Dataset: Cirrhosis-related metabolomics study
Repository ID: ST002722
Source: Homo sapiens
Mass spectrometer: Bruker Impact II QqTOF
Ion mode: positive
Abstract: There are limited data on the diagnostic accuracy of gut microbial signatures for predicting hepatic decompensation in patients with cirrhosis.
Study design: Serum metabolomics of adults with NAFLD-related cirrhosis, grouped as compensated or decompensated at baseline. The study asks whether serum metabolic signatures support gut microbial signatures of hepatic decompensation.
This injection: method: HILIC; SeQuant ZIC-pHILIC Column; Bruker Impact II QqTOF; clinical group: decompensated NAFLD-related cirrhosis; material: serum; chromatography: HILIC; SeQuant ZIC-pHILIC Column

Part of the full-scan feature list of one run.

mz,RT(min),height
791.564,1.94,5.3e3
864.624,1.94,5.0e3
835.592,1.94,4.9e3
908.652,1.94,4.8e3
769.552,1.94,4.7e3
531.363,1.94,4.6e3
559.901,1.94,4.6e3
471.346,1.94,4.5e3
338.348,1.94,4.5e3
820.591,1.94,4.3e3
287.155,1.94,4.2e3
814.080,1.94,3.9e3
503.329,1.94,3.7e3
464.339,1.94,3.4e3
748.037,1.94,3.2e3
734.519,1.99,1.7e4
741.526,1.99,1.6e4
763.537,1.99,1.6e4
712.505,1.99,1.5e4
792.561,1.99,1.5e4
836.591,1.99,1.1e4
821.578,1.99,1.0e4
799.567,1.99,1.0e4
661.972,1.99,1.0e4
683.983,1.99,9.5e3
530.385,1.99,9.0e3
815.072,1.99,8.2e3
865.610,1.99,7.8e3
706.000,1.99,7.3e3
506.339,1.99,6.9e3
843.595,1.99,6.4e3
552.395,1.99,6.4e3
486.360,1.99,6.0e3
858.600,1.99,5.9e3
508.367,1.99,5.6e3
654.966,1.99,5.6e3
698.991,1.99,5.4e3
625.945,1.99,5.2e3
603.930,1.99,5.0e3
924.649,1.99,4.9e3
